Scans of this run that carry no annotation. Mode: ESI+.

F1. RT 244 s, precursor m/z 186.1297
93.0359 10
99.0632 10
102.8719 12
103.0554 13
127.0106 10
127.0939 15
143.0319 11
143.9951 10
145.1043 16
149.0032 10
150.0144 9
151.0387 10
163.1150 100
186.1291 31

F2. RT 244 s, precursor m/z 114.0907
110.9733 16
114.0912 100

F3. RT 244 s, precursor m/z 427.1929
125.1135 35
183.1449 27
193.1234 32
215.1392 30
284.1769 28
320.1894 28
321.6744 30
326.2004 28
359.7094 32
364.1530 28
368.1699 28
409.2049 28
425.2061 100
427.1954 93

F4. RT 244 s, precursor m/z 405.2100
89.0613 58
123.0814 59
133.0834 51
155.0967 59
171.0985 58
187.0980 68
205.1196 46
227.1288 59
245.1355 100
279.1327 49
387.2061 72
389.1911 61
403.2391 67
405.2110 77

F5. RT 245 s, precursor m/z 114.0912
99.1954 14
114.0910 100

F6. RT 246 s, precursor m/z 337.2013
89.0604 60
155.1040 70
180.0828 64
186.0591 77
199.1253 66
250.0984 82
253.0527 61
263.0911 69
276.2307 63
295.9617 63
298.6971 62
301.1586 85
326.0172 63
337.1977 100

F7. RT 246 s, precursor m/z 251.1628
98.1036 29
109.1049 23
117.0905 33
131.0729 33
137.0918 26
151.1118 24
157.0536 37
165.1088 30
175.1078 25
181.0899 28
197.0884 23
208.0939 26
234.1914 35
251.1600 100

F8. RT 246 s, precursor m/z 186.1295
87.0235 15
99.0608 41
103.0533 22
104.0566 14
111.0800 13
121.0643 27
127.0916 29
133.0622 13
145.1020 18
146.1091 16
163.1141 100
164.1131 23
181.1230 20
186.1303 100

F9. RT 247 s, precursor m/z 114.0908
103.5119 13
114.0918 100

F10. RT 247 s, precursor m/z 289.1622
85.0525 57
97.1019 51
123.1466 64
153.0042 53
230.0902 59
231.1227 52
233.0578 53
239.1330 54
240.0993 57
255.0804 61
265.0919 61
270.1455 54
270.2051 100
276.0851 54

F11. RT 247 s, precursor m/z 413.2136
121.0643 79
139.0702 77
143.1078 73
153.0939 79
187.1587 71
197.1329 69
209.1532 75
211.1460 76
295.1688 90
300.1311 89
344.1219 80
379.2017 70
411.2016 73
413.2147 100

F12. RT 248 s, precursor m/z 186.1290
97.0431 13
119.9513 15
127.0888 25
127.1102 16
145.0972 18
149.1340 15
162.0072 14
163.0714 14
163.1153 100
164.1154 29
175.0838 23
181.1199 29
182.1308 15
186.1290 34

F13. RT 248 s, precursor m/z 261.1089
111.0820 100
113.1362 89
146.0981 75
179.0942 81
180.0131 89
181.1110 85
191.0869 100
198.1846 89
204.1040 90
205.1163 75
215.1611 76
244.1077 89
251.1050 90
253.0555 81

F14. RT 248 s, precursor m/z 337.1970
110.1016 37
120.1124 34
133.1037 39
174.9997 36
191.1474 35
223.1417 44
228.0773 37
241.1507 35
267.2030 34
287.7464 36
291.2165 36
317.1263 36
335.1693 74
337.1949 100

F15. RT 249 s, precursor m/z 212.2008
76.9243 19
95.0832 14
105.0358 14
109.0633 15
121.0950 13
133.0970 13
154.0585 16
155.1445 17
165.1266 13
167.0943 15
188.1037 17
189.0646 13
195.1356 12
212.2008 100

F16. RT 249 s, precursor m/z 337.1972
123.1158 24
174.0860 16
176.0692 17
177.0889 17
183.0721 21
209.1821 17
210.7953 17
212.2040 18
223.0915 18
241.1911 16
274.1959 17
277.1879 20
292.1675 19
337.1947 100

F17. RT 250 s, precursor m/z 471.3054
107.0856 38
111.0717 37
177.1100 39
213.1628 34
280.1331 34
319.1442 39
321.0672 36
324.2053 36
325.2279 37
331.1870 35
349.1817 83
448.7276 37
469.2632 46
471.3033 100

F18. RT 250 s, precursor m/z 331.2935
127.0778 64
147.0851 56
149.0562 53
172.9443 52
212.1941 100
223.0321 59
229.0784 67
230.1387 58
233.0762 56
244.0832 57
279.2354 62
300.1417 55
329.1978 70
331.2979 79

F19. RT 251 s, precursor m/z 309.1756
75.0030 23
105.0732 23
133.0857 26
153.0954 24
160.0347 22
163.0819 22
163.1137 25
186.2165 29
195.0927 22
195.1343 24
290.1800 25
291.1931 22
307.1738 38
309.1746 100

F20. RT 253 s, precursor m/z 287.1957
105.0751 59
111.1471 42
140.1366 45
157.1178 45
182.9887 43
205.0909 44
225.1478 45
228.0865 43
243.1317 43
253.1285 52
268.1482 61
277.1506 100
280.1529 43
287.1970 63

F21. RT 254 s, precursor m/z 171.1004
81.0742 45
99.0450 47
109.0965 44
110.1017 41
111.0433 55
112.1132 42
125.1003 45
131.0865 45
135.0812 56
139.0491 53
143.9986 92
145.0836 56
169.0192 55
171.0970 100

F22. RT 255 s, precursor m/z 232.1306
99.0788 19
109.0988 20
116.9832 24
130.0215 23
174.0889 21
176.0906 25
177.0548 20
179.0415 18
195.0762 20
203.0943 18
211.1133 24
219.0662 27
222.0806 25
232.1321 100

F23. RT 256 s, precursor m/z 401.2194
87.0460 64
129.0928 55
141.1010 59
149.0956 54
151.0829 54
185.1142 60
211.1306 56
227.0554 57
249.1848 57
310.1567 55
349.6913 54
371.2051 54
399.1752 68
401.2224 100

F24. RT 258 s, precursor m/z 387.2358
125.0967 94
153.0961 54
161.1026 51
170.1117 49
254.1543 52
268.1368 50
282.2389 74
307.1979 55
314.2411 46
318.1116 50
348.1311 54
351.1816 51
369.2103 54
387.2393 100

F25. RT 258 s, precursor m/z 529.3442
133.0845 21
140.0684 19
155.0965 19
177.1021 21
215.1264 20
262.1003 20
327.2085 22
385.1712 19
407.2405 19
509.3126 24
527.2239 23
527.2674 23
527.3329 19
529.3438 100

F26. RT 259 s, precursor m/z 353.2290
83.0460 12
110.0619 11
121.0314 11
123.1167 11
159.1103 13
179.1421 11
193.1176 11
295.0557 11
320.2350 13
322.1696 14
336.2062 11
345.1403 12
351.2115 15
353.2308 100

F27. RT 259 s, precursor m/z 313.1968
91.0479 22
97.0999 15
113.0602 17
159.1078 15
165.0881 20
173.1205 15
195.1367 15
212.1973 24
271.1482 20
277.2123 20
278.2168 22
293.2181 18
295.2259 36
313.1998 100

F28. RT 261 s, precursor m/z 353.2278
95.0872 27
97.1018 26
103.0493 28
105.0711 28
123.0740 29
165.0807 29
166.0860 35
183.0803 24
187.1453 27
201.1474 29
242.2018 24
243.0874 24
321.1896 25
353.2271 100

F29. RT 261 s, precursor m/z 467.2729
81.0725 61
83.0805 54
121.0972 100
133.0856 55
134.0919 54
177.1048 74
210.1436 54
218.9012 59
223.7661 55
279.1127 71
310.1108 55
447.2408 55
449.2649 69
465.2899 99

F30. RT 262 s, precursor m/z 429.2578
105.0649 40
123.1159 37
135.0836 53
143.1079 33
146.0935 40
195.1092 32
237.1118 33
269.0524 32
343.2157 32
348.0794 33
353.2238 34
400.3143 36
410.1906 34
427.2338 100

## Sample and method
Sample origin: Homo sapiens
Mass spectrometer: maXis
Preparation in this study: Moist swabs (50% ethanol) extracted in ethanol-water 1:1; reverse phase C18 LC, positive electrospray on a maXis Impact HD QTOF; amitriptyline as internal standard.
Extract: ethanol-water (1:1)
Method: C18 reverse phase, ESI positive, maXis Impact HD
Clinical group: healthy
Material: skin swab, palm
Title: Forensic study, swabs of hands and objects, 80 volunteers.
